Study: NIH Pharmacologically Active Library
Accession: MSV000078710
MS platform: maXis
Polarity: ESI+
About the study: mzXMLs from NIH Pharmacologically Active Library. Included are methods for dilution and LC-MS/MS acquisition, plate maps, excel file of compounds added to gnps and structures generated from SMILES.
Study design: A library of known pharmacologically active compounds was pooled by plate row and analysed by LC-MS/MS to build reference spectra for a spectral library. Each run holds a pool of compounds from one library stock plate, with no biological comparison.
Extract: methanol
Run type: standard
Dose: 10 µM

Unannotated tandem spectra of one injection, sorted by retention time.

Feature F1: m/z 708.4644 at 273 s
[708.458, 100]
[420.278, 68]
[421.287, 37]
[144.076, 33]
[366.125, 28]
[461.320, 27]
[408.241, 27]
[472.870, 26]
[647.454, 26]
[316.879, 25]
[636.371, 25]
[475.965, 23]
[479.824, 23]
[611.170, 23]
[649.198, 23]
[330.981, 22]
[342.998, 22]
[690.434, 22]
[412.980, 22]
[557.454, 22]
[222.074, 21]
[311.798, 21]
[426.246, 20]
[627.719, 20]
[551.816, 20]
[445.324, 18]
[132.984, 18]
[244.910, 18]

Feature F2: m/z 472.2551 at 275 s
[199.142, 100]
[167.120, 29]
[112.110, 26]
[312.170, 23]
[200.148, 21]
[121.858, 16]
[251.178, 16]
[64.938, 16]
[362.826, 16]
[139.125, 16]
[196.954, 15]
[127.123, 15]
[168.129, 15]
[182.121, 15]
[85.875, 14]
[200.075, 14]
[107.971, 13]
[62.009, 13]
[128.124, 13]
[170.111, 13]
[195.165, 13]
[217.864, 12]
[321.719, 12]
[140.125, 12]
[242.089, 12]
[235.978, 12]
[295.122, 12]
[177.124, 11]

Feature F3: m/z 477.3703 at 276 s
[250.179, 100]
[251.180, 21]
[252.185, 15]
[319.036, 14]
[250.743, 12]
[390.907, 12]
[309.902, 12]
[220.176, 11]
[101.970, 11]
[249.163, 11]
[398.133, 11]
[211.061, 10]
[359.143, 10]
[313.973, 9]
[231.974, 8]
[382.204, 8]
[113.061, 8]
[107.044, 8]
[251.765, 8]
[392.849, 8]
[199.145, 8]
[279.969, 8]
[365.211, 8]
[385.222, 7]
[434.756, 7]
[475.321, 7]
[192.204, 7]
[56.065, 7]

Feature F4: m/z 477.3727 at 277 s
[250.178, 100]
[251.183, 20]
[251.125, 10]
[255.115, 8]
[341.263, 8]
[268.895, 7]
[284.135, 7]
[360.038, 7]
[144.128, 7]
[203.954, 7]
[475.326, 6]
[252.175, 6]
[365.147, 6]
[316.854, 6]
[375.210, 5]
[165.904, 5]
[244.922, 5]
[237.114, 5]
[253.306, 5]
[151.156, 5]
[95.032, 5]
[342.242, 5]
[391.037, 5]
[208.941, 4]
[182.924, 4]
[283.112, 4]
[474.281, 4]

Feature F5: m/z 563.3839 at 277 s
[563.381, 100]
[440.766, 17]
[371.376, 15]
[431.927, 14]
[294.842, 13]
[180.148, 13]
[326.977, 13]
[250.180, 12]
[335.224, 12]
[474.073, 12]
[229.994, 12]
[556.453, 12]
[270.834, 11]
[463.490, 11]
[505.855, 11]
[331.220, 11]
[260.956, 10]
[302.166, 10]
[560.790, 10]
[112.960, 10]
[240.124, 9]
[220.927, 9]
[328.087, 9]
[383.463, 9]
[492.532, 9]
[527.117, 8]
[423.747, 8]
[366.799, 7]

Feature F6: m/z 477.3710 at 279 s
[250.177, 100]
[251.180, 22]
[389.850, 14]
[243.193, 9]
[410.702, 8]
[375.353, 8]
[322.051, 7]
[475.283, 7]
[158.924, 7]
[249.752, 7]
[474.242, 7]
[55.925, 6]
[251.030, 6]
[270.134, 6]
[233.788, 6]
[98.944, 6]
[202.049, 6]
[297.236, 6]
[323.013, 6]
[244.760, 6]
[154.136, 5]
[258.716, 5]
[177.882, 5]
[233.116, 5]
[299.843, 5]
[448.800, 5]

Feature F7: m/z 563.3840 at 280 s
[563.376, 100]
[342.047, 4]
[313.233, 4]
[231.278, 4]
[514.965, 4]
[530.298, 3]
[389.995, 3]
[476.164, 3]
[288.814, 3]
[265.719, 3]
[480.504, 3]
[555.641, 3]
[378.924, 3]
[385.238, 3]
[433.521, 3]
[324.707, 3]
[559.118, 3]
[319.189, 3]
[352.207, 3]
[393.837, 3]
[450.847, 3]
[476.729, 3]
[527.954, 3]
[129.987, 3]
[317.123, 3]
[371.223, 3]
[389.253, 3]
[402.251, 3]

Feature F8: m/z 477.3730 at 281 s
[250.177, 100]
[251.183, 51]
[475.317, 19]
[391.872, 17]
[225.150, 14]
[173.999, 13]
[475.200, 13]
[101.946, 13]
[175.085, 13]
[251.123, 12]
[252.179, 12]
[429.284, 12]
[229.001, 12]
[168.920, 12]
[325.392, 11]
[134.143, 11]
[166.869, 11]
[455.256, 10]
[119.049, 10]
[224.912, 10]
[252.922, 10]
[461.862, 10]
[268.996, 9]
[347.694, 9]
[162.966, 9]
[249.107, 8]
[288.925, 8]
[315.976, 8]

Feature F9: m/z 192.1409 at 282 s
[119.049, 100]
[91.056, 25]
[120.049, 25]
[92.072, 19]
[118.070, 18]
[174.091, 17]
[162.086, 16]
[131.955, 16]
[176.108, 16]
[106.977, 15]
[192.144, 14]
[97.992, 12]

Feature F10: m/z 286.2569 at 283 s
[173.130, 100]
[131.087, 88]
[132.090, 49]
[185.136, 33]
[128.056, 29]
[174.130, 27]
[145.099, 24]
[137.047, 22]
[130.919, 20]
[146.109, 20]
[200.958, 20]
[112.052, 20]
[188.017, 20]
[168.948, 19]
[187.150, 19]
[201.150, 19]
[173.088, 18]
[159.113, 18]
[117.063, 18]
[186.141, 17]
[247.129, 17]
[143.089, 17]
[159.080, 17]
[175.889, 17]
[133.107, 15]
[220.073, 15]
[142.074, 15]
[180.095, 15]

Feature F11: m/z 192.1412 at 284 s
[119.051, 100]
[91.064, 29]
[92.062, 27]
[91.052, 25]
[134.041, 25]
[79.913, 24]
[113.011, 22]
[146.099, 21]
[134.946, 20]
[118.061, 19]
[125.027, 19]
[105.952, 17]
[116.933, 16]
[160.955, 16]
[67.894, 15]
[121.045, 13]

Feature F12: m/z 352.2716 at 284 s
[233.191, 100]
[217.156, 57]
[235.196, 50]
[234.192, 33]
[266.138, 33]
[69.092, 32]
[158.087, 32]
[283.250, 30]
[299.939, 30]
[201.130, 30]
[295.132, 30]
[328.963, 29]
[253.898, 28]
[309.185, 28]
[350.245, 27]
[102.089, 26]
[154.923, 26]
[233.241, 26]
[171.115, 25]
[236.195, 21]
[128.914, 21]
[162.053, 21]
[301.986, 19]
[313.212, 19]
[222.893, 18]
[304.940, 18]
[131.074, 17]
[133.137, 12]

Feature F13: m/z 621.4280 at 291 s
[619.388, 100]
[485.885, 96]
[312.997, 92]
[565.113, 92]
[409.415, 84]
[435.424, 84]
[296.162, 82]
[591.384, 82]
[291.060, 80]
[505.331, 80]
[87.886, 78]
[457.378, 78]
[465.067, 76]
[531.990, 76]
[301.181, 75]
[319.022, 75]
[411.225, 75]
[550.856, 73]
[600.714, 73]
[607.273, 73]
[601.665, 71]
[366.879, 69]
[410.846, 69]
[535.194, 69]
[372.858, 59]
[447.291, 59]
[420.771, 57]
[487.856, 57]

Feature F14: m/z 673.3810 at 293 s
[586.260, 100]
[587.267, 24]
[310.972, 20]
[345.889, 20]
[418.085, 20]
[356.846, 20]
[302.038, 19]
[372.262, 19]
[580.923, 18]
[469.775, 18]
[427.783, 17]
[300.890, 17]
[420.899, 17]
[670.417, 17]
[489.317, 16]
[270.029, 16]
[352.976, 16]
[329.050, 15]
[346.059, 15]
[374.084, 15]
[497.123, 15]
[513.312, 15]
[189.061, 15]
[271.034, 15]
[418.057, 15]
[527.610, 15]
[614.307, 14]
[314.082, 14]

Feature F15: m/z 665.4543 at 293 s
[665.447, 100]
[465.376, 34]
[477.985, 29]
[428.014, 29]
[474.051, 28]
[514.810, 28]
[453.038, 28]
[327.081, 27]
[331.093, 26]
[339.801, 25]
[647.584, 25]
[475.477, 25]
[201.907, 24]
[388.040, 23]
[624.749, 23]
[366.936, 23]
[408.134, 22]
[544.721, 22]
[506.154, 20]
[577.106, 20]
[568.873, 19]
[493.526, 18]
[635.561, 18]
[479.962, 18]
[495.236, 17]
[399.035, 17]
[589.377, 17]
[296.926, 16]

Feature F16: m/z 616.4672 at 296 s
[425.342, 100]
[307.047, 86]
[552.105, 76]
[117.095, 61]
[468.965, 58]
[395.794, 56]
[387.221, 55]
[435.022, 53]
[394.963, 50]
[265.908, 48]
[444.870, 48]
[490.106, 48]
[226.943, 47]
[345.945, 44]
[542.333, 44]
[391.289, 41]
[379.870, 39]
[421.198, 39]
[420.835, 38]
[388.142, 36]
[315.110, 33]
[339.974, 32]
[388.907, 32]
[235.077, 30]
[574.757, 30]
[604.981, 21]
[101.977, 15]
[369.216, 14]

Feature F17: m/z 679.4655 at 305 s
[679.462, 100]
[156.953, 20]
[411.190, 15]
[425.950, 15]
[359.842, 14]
[621.412, 14]
[140.959, 14]
[429.275, 13]
[569.544, 12]
[624.089, 11]
[434.819, 11]
[446.521, 11]
[589.378, 11]
[648.827, 11]
[576.027, 10]
[588.779, 10]
[677.431, 10]
[439.221, 9]
[611.829, 9]
[425.897, 9]
[247.060, 9]
[437.221, 9]
[453.098, 9]
[659.369, 9]
[384.200, 8]
[428.109, 8]
[676.130, 7]
[425.047, 7]

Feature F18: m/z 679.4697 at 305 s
[593.331, 100]
[352.831, 91]
[677.454, 91]
[550.072, 84]
[135.004, 81]
[337.132, 81]
[488.265, 78]
[616.440, 77]
[498.940, 73]
[462.230, 72]
[242.132, 69]
[342.824, 64]
[665.335, 64]
[169.907, 63]
[240.932, 63]
[676.796, 63]
[158.969, 61]
[199.229, 61]
[385.910, 61]
[635.175, 61]
[331.194, 59]
[133.982, 58]
[363.919, 58]
[529.976, 56]
[364.834, 55]
[453.165, 55]
[545.549, 55]
[474.931, 53]

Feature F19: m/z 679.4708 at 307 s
[679.461, 100]
[426.451, 3]
[511.862, 3]
[527.112, 3]
[488.552, 3]
[483.191, 3]
[331.220, 3]
[645.970, 3]
[412.332, 3]
[477.529, 3]
[525.533, 3]
[400.110, 3]
[575.745, 3]
[188.022, 3]
[398.905, 3]
[503.230, 3]
[368.360, 2]
[525.181, 2]
[230.169, 2]
[448.302, 2]
[677.558, 2]
[478.373, 2]
[501.361, 2]
[535.720, 2]
[636.711, 2]
[399.692, 2]
[467.888, 2]
[551.366, 2]

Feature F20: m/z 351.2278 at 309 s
[261.139, 100]
[318.884, 100]
[149.059, 95]
[319.104, 95]
[335.136, 95]
[235.035, 82]
[145.016, 80]
[211.941, 77]
[238.040, 74]
[294.842, 74]
[222.985, 72]
[155.027, 69]
[266.145, 64]
[139.002, 41]
[148.864, 28]

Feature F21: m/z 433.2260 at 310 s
[135.071, 100]
[207.967, 100]
[184.865, 94]
[426.250, 94]
[250.863, 91]
[226.994, 89]
[329.971, 89]
[252.173, 87]
[247.116, 85]
[297.088, 83]
[133.062, 81]
[167.974, 79]
[318.859, 79]
[158.972, 77]
[273.968, 75]
[107.047, 74]
[173.087, 74]
[415.211, 74]
[379.304, 72]
[173.134, 68]
[379.125, 68]
[109.997, 66]
[268.152, 64]
[303.115, 62]
[345.882, 60]
[132.083, 57]
[171.887, 57]
[217.943, 55]

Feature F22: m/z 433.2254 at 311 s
[433.223, 100]
[410.351, 25]
[47.978, 23]
[206.134, 21]
[135.081, 20]
[152.994, 20]
[203.063, 19]
[303.120, 18]
[251.122, 18]
[133.057, 17]
[356.189, 17]
[167.019, 16]
[77.894, 16]
[107.084, 16]
[140.985, 16]
[173.084, 16]
[235.135, 15]
[302.035, 15]
[217.198, 15]
[415.203, 14]
[431.241, 14]
[306.897, 14]
[119.093, 13]
[219.153, 13]
[324.065, 13]
[373.800, 13]
[406.233, 13]
[148.076, 13]

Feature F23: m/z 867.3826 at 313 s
[453.169, 100]
[454.173, 26]
[455.165, 13]
[611.386, 4]

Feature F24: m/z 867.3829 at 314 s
[453.167, 100]
[454.168, 21]
[455.164, 13]
[456.172, 10]
[400.186, 5]
[793.348, 5]
[437.189, 5]
[491.813, 5]
[451.143, 5]
[327.147, 5]
[453.248, 5]
[438.195, 4]
[452.450, 4]
[191.893, 4]
[288.026, 4]
[128.957, 4]
[453.043, 4]

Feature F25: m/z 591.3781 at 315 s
[591.379, 100]
[437.184, 52]
[339.101, 36]
[380.235, 31]
[437.217, 31]
[471.744, 31]
[330.163, 30]
[403.309, 29]
[487.340, 29]
[297.366, 27]
[324.829, 25]
[392.859, 25]
[545.395, 24]
[337.165, 24]
[400.178, 22]
[234.239, 21]
[267.090, 21]
[407.847, 21]
[552.718, 21]
[393.169, 20]
[546.372, 20]
[214.108, 19]
[489.657, 18]
[139.072, 18]
[488.336, 18]
[121.062, 16]
[275.304, 16]
[384.766, 15]

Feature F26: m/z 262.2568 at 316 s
[106.067, 100]
[120.083, 54]
[177.978, 50]
[218.158, 42]
[80.925, 37]
[258.194, 37]
[190.058, 34]
[176.095, 32]
[50.905, 31]
[245.099, 28]
[180.004, 20]
[217.071, 17]

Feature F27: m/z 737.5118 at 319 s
[737.503, 100]
[735.874, 14]
[290.205, 14]
[285.051, 14]
[372.892, 13]
[485.815, 13]
[327.942, 13]
[507.494, 13]
[220.073, 11]
[301.924, 11]
[535.724, 11]
[615.348, 11]
[118.967, 10]
[471.735, 10]
[392.096, 10]
[491.768, 10]
[538.903, 10]
[648.365, 10]
[680.722, 10]
[658.566, 9]
[422.248, 9]
[551.366, 9]
[575.444, 8]
[692.749, 8]
[129.101, 8]
[287.782, 8]
[315.120, 8]
[361.380, 8]

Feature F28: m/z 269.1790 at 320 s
[135.080, 100]
[149.133, 97]
[220.933, 73]
[90.967, 64]
[84.952, 63]
[133.901, 59]
[239.926, 59]
[139.084, 57]
[95.081, 56]
[110.108, 56]
[105.071, 55]
[211.035, 55]
[191.146, 53]
[125.103, 52]
[176.150, 52]
[133.101, 51]
[152.119, 49]
[164.074, 49]
[151.151, 47]
[167.145, 47]
[208.941, 47]
[138.969, 46]
[112.922, 45]
[153.092, 45]
[152.158, 43]
[165.064, 41]
[198.121, 41]
[71.041, 38]

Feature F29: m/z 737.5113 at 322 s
[737.501, 100]
[547.167, 5]
[398.825, 5]
[398.308, 4]
[567.099, 4]
[720.310, 4]
[226.086, 4]
[687.411, 4]
[735.350, 4]
[327.193, 4]
[437.195, 4]
[287.094, 4]
[403.849, 3]
[656.764, 3]
[632.965, 3]
[731.103, 3]
[605.807, 3]
[308.027, 3]
[582.430, 3]
[721.475, 3]
[732.239, 3]
[107.967, 3]
[610.077, 3]
[86.967, 2]
[455.494, 2]
[573.764, 2]
[379.113, 2]
[729.661, 2]

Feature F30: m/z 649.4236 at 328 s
[603.404, 100]
[250.211, 92]
[476.729, 88]
[377.198, 86]
[440.866, 86]
[342.912, 85]
[253.008, 81]
[267.175, 75]
[332.888, 71]
[333.146, 66]
[490.657, 66]
[339.108, 64]
[497.195, 64]
[493.133, 61]
[332.003, 59]
[483.160, 59]
[368.910, 58]
[371.967, 58]
[551.338, 56]
[596.303, 56]
[488.328, 54]
[591.143, 54]
[272.110, 53]
[370.759, 53]
[437.175, 53]
[471.131, 53]
[412.765, 51]
[436.809, 49]

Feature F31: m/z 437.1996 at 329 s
[151.011, 100]
[181.819, 82]
[229.062, 82]
[147.123, 77]
[119.097, 76]
[163.017, 76]
[316.114, 74]
[135.072, 73]
[348.905, 73]
[170.959, 71]
[255.121, 71]
[105.069, 70]
[319.862, 70]
[372.854, 68]
[388.809, 68]
[394.172, 68]
[107.082, 67]
[348.866, 67]
[369.239, 67]
[303.127, 65]
[169.979, 64]
[185.011, 64]
[189.031, 64]
[144.083, 62]
[268.181, 62]
[383.007, 62]
[199.125, 61]
[332.852, 61]

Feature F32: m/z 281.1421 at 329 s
[133.064, 100]
[105.071, 67]
[239.914, 42]
[156.891, 38]
[139.037, 35]
[149.022, 35]
[106.071, 34]
[134.068, 33]
[132.952, 32]
[194.024, 31]
[140.899, 26]
[197.120, 19]
[183.094, 18]
[166.939, 15]

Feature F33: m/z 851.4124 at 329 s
[437.193, 100]
[438.198, 71]
[808.027, 15]
[807.990, 13]
[808.998, 12]
[301.938, 11]
[249.063, 10]
[504.973, 10]
[805.785, 9]
[303.114, 9]
[440.211, 9]
[322.848, 9]
[590.156, 9]
[437.256, 9]
[151.090, 9]
[308.947, 9]
[315.152, 9]
[158.015, 8]
[418.364, 8]
[441.765, 8]
[481.949, 8]
[675.979, 8]
[186.092, 8]
[197.973, 8]
[566.664, 8]
[436.722, 8]
[686.368, 7]
[790.508, 7]

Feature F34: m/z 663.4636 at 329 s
[495.266, 100]
[439.190, 74]
[437.184, 68]
[553.335, 61]
[552.337, 53]
[383.138, 51]
[147.119, 50]
[527.039, 49]
[315.060, 45]
[349.683, 44]
[133.073, 43]
[240.985, 42]
[496.262, 42]
[247.069, 41]
[438.218, 41]
[495.186, 41]
[334.229, 40]
[443.213, 39]
[542.087, 39]
[268.295, 39]
[469.482, 38]
[661.158, 38]
[371.012, 37]
[119.089, 36]
[660.406, 36]
[384.141, 35]
[440.205, 35]
[498.287, 35]

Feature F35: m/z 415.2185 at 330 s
[133.064, 100]
[85.000, 25]
[149.022, 23]
[274.057, 22]
[107.853, 21]
[230.997, 21]
[263.117, 20]
[91.049, 19]
[95.048, 19]
[199.972, 18]
[233.034, 18]
[295.208, 18]
[131.004, 17]
[135.917, 17]
[336.154, 17]
[109.101, 17]
[317.138, 17]
[144.042, 16]
[335.166, 16]
[283.267, 15]
[201.125, 15]
[134.064, 14]
[275.076, 14]
[133.952, 14]
[165.057, 14]
[227.958, 13]
[171.001, 13]
[271.018, 13]

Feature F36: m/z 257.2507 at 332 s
[171.105, 100]
[170.098, 35]
[185.113, 34]
[166.066, 30]
[153.070, 28]
[156.077, 23]
[184.110, 22]
[172.110, 21]
[173.120, 21]
[212.147, 19]
[144.080, 18]
[132.094, 18]
[55.968, 17]
[141.088, 16]
[132.901, 15]
[128.986, 14]
[200.064, 14]
[182.104, 13]
[230.102, 11]
[72.965, 9]

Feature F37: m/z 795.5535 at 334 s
[795.545, 100]
[572.987, 28]
[142.931, 21]
[305.197, 18]
[408.160, 18]
[335.741, 17]
[405.394, 16]
[297.132, 16]
[463.437, 16]
[535.107, 16]
[713.957, 16]
[463.326, 15]
[540.701, 15]
[573.935, 15]
[411.350, 14]
[133.066, 14]
[435.811, 14]
[474.818, 14]
[578.115, 14]
[361.133, 13]
[480.970, 13]
[669.572, 13]
[463.780, 13]
[541.938, 12]
[323.982, 10]
[401.923, 10]
[582.627, 8]
[135.106, 8]

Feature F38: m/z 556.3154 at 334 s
[252.079, 100]
[251.068, 52]
[253.083, 39]
[285.063, 29]
[293.063, 21]
[321.059, 20]
[279.033, 17]
[525.270, 16]
[339.057, 15]
[223.075, 15]
[341.091, 14]
[227.054, 13]
[238.064, 13]
[382.761, 13]
[132.995, 12]
[357.072, 12]
[168.139, 12]
[238.271, 12]
[218.752, 11]
[297.057, 11]
[322.064, 11]
[179.940, 11]
[205.070, 11]
[250.977, 11]
[265.030, 11]
[323.076, 11]
[152.900, 10]
[224.098, 10]

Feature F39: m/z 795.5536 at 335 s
[489.318, 100]
[243.063, 83]
[492.082, 77]
[347.182, 75]
[135.002, 74]
[379.389, 68]
[526.313, 66]
[220.930, 64]
[376.854, 64]
[677.476, 64]
[503.775, 62]
[345.841, 60]
[395.185, 60]
[497.270, 60]
[735.680, 60]
[686.420, 58]
[208.927, 57]
[435.167, 55]
[677.698, 55]
[386.978, 53]
[568.115, 53]
[744.745, 53]
[778.079, 53]
[791.701, 53]
[541.392, 49]
[330.879, 47]
[624.576, 47]
[651.958, 47]

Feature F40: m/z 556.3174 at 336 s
[252.078, 100]
[285.058, 58]
[525.263, 55]
[235.079, 43]
[283.044, 40]
[321.057, 35]
[339.072, 35]
[251.069, 25]
[281.066, 23]
[322.075, 22]
[293.060, 21]
[297.058, 20]
[273.056, 20]
[295.070, 20]
[340.076, 20]
[329.082, 18]
[309.056, 15]
[253.080, 15]
[239.071, 14]
[322.052, 14]
[142.941, 14]
[223.074, 14]
[197.044, 14]
[279.047, 14]
[136.912, 13]
[311.068, 13]
[224.083, 13]
[267.048, 13]

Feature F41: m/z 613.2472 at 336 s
[189.090, 100]
[133.028, 46]
[125.052, 25]
[80.996, 24]
[328.011, 23]
[208.062, 22]
[605.357, 22]
[341.230, 20]
[405.266, 20]
[117.157, 19]
[125.070, 19]
[412.959, 19]
[368.845, 18]
[275.132, 18]
[316.209, 18]
[86.993, 17]
[190.092, 17]
[263.821, 17]
[313.113, 17]
[438.280, 16]
[478.011, 16]
[383.217, 16]
[382.212, 15]
[477.089, 15]
[291.917, 14]
[453.932, 13]
[190.822, 12]
[379.137, 11]

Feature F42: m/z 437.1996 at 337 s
[437.199, 100]
[344.861, 44]
[137.096, 40]
[107.086, 38]
[286.026, 37]
[98.984, 36]
[170.912, 36]
[385.843, 35]
[392.132, 33]
[57.931, 32]
[233.070, 32]
[185.042, 32]
[347.861, 32]
[246.885, 30]
[284.944, 30]
[388.271, 30]
[121.025, 29]
[244.813, 29]
[271.103, 29]
[331.172, 29]
[303.121, 29]
[380.339, 29]
[173.107, 28]
[245.941, 28]
[222.135, 27]
[249.170, 26]
[435.130, 26]
[156.156, 26]

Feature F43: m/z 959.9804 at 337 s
[437.192, 100]
[438.195, 29]
[636.138, 23]
[156.971, 22]
[158.967, 20]
[374.296, 20]
[360.945, 19]
[611.075, 19]
[758.955, 19]
[513.664, 19]
[256.853, 18]
[311.133, 18]
[918.585, 18]
[549.852, 16]
[439.195, 15]
[653.300, 15]
[303.115, 15]
[441.304, 15]
[678.309, 15]
[754.689, 15]
[686.446, 14]
[767.626, 14]
[490.731, 13]
[436.962, 13]
[732.659, 13]
[486.828, 12]
[436.992, 12]
[453.186, 12]

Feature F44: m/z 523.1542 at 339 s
[263.149, 100]
[121.063, 80]
[215.047, 74]
[301.253, 73]
[296.882, 65]
[147.083, 64]
[330.821, 62]
[150.970, 61]
[278.168, 60]
[248.116, 57]
[249.126, 57]
[291.132, 57]
[273.132, 53]
[133.066, 51]
[286.133, 51]
[299.074, 50]
[172.088, 49]
[173.100, 49]
[283.156, 49]
[465.235, 49]
[249.088, 48]
[95.013, 47]
[149.192, 46]
[372.358, 46]
[115.053, 45]
[186.106, 45]
[418.128, 45]
[135.085, 43]

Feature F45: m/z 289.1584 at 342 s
[130.894, 100]
[141.069, 34]
[229.007, 34]
[219.909, 34]
[160.007, 31]
[177.076, 30]
[221.922, 30]
[147.077, 29]
[245.904, 29]
[87.985, 28]
[179.028, 28]
[220.126, 27]
[197.880, 26]
[233.101, 26]
[215.991, 24]
[264.125, 24]
[198.929, 23]
[158.924, 23]
[170.091, 23]
[143.086, 22]
[203.150, 19]
[226.871, 19]
[227.165, 19]
[246.994, 19]
[141.938, 18]
[158.892, 18]
[125.970, 17]
[256.129, 17]

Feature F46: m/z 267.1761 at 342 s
[98.984, 100]
[191.061, 12]
[100.984, 12]
[70.028, 11]
[174.017, 11]
[105.081, 10]
[56.933, 10]
[183.978, 10]
[225.073, 9]
[137.098, 8]
[66.925, 7]
[187.115, 7]
[67.944, 7]
[128.945, 7]
[135.113, 7]
[236.103, 7]
[193.088, 7]
[55.925, 6]
[126.962, 6]
[97.986, 4]

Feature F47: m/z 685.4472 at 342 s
[685.441, 100]
[504.995, 27]
[392.471, 23]
[218.049, 23]
[312.015, 23]
[415.178, 23]
[682.510, 23]
[240.905, 22]
[273.754, 22]
[310.881, 22]
[175.143, 21]
[309.373, 20]
[444.836, 19]
[380.176, 18]
[620.191, 17]
[382.925, 16]
[609.418, 16]
[370.107, 15]
[305.110, 15]
[602.095, 14]
[506.777, 13]
[683.451, 12]
[601.475, 11]
[345.127, 11]
[520.707, 11]
[524.306, 11]
[313.885, 9]
[670.288, 9]

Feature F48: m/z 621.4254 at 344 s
[621.417, 100]
[440.494, 22]
[484.780, 22]
[255.077, 21]
[368.891, 20]
[367.879, 19]
[468.284, 19]
[405.667, 19]
[245.230, 18]
[138.020, 17]
[240.954, 17]
[442.229, 17]
[313.942, 17]
[175.069, 16]
[462.963, 16]
[473.575, 15]
[358.137, 15]
[316.939, 14]
[347.172, 14]
[560.197, 14]
[268.827, 14]
[411.739, 14]
[575.158, 13]
[324.915, 13]
[467.139, 13]
[414.858, 12]
[445.168, 12]
[491.253, 12]

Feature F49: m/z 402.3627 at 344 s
[283.265, 100]
[284.269, 33]
[200.879, 14]
[95.087, 14]
[188.140, 14]
[191.039, 12]
[341.222, 12]
[101.954, 11]
[135.085, 11]
[285.256, 11]
[285.115, 11]
[319.097, 11]
[155.069, 10]
[262.047, 10]
[244.094, 10]
[165.902, 10]
[299.067, 10]
[333.197, 9]
[73.046, 9]
[139.023, 9]
[187.139, 9]
[270.874, 9]
[207.901, 9]
[187.109, 8]
[147.119, 8]
[286.198, 8]
[399.000, 7]
[222.121, 7]

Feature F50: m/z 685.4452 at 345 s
[685.443, 100]
[150.030, 26]
[581.740, 22]
[523.018, 22]
[253.154, 21]
[335.140, 20]
[388.162, 20]
[383.085, 18]
[422.200, 18]
[481.093, 18]
[581.601, 18]
[579.994, 17]
[248.134, 16]
[375.202, 16]
[424.432, 15]
[683.441, 15]
[518.761, 15]
[556.810, 15]
[626.503, 15]
[597.169, 14]
[666.451, 13]
[507.033, 12]
[220.939, 10]
[392.929, 10]
[421.207, 10]
[475.205, 10]
[527.214, 10]
[439.763, 7]

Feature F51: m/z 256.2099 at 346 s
[256.207, 100]
[171.104, 71]
[172.113, 61]
[184.114, 34]
[157.088, 27]
[189.080, 27]
[109.137, 25]
[171.061, 23]
[170.105, 23]
[155.952, 23]
[173.123, 22]
[178.789, 21]
[156.077, 21]
[140.031, 20]
[148.115, 19]
[185.124, 19]
[143.072, 18]
[220.891, 18]
[235.902, 17]
[210.125, 17]
[169.096, 16]
[198.127, 16]
[213.131, 16]
[204.085, 15]
[238.876, 15]
[212.144, 14]
[115.053, 14]
[196.067, 14]
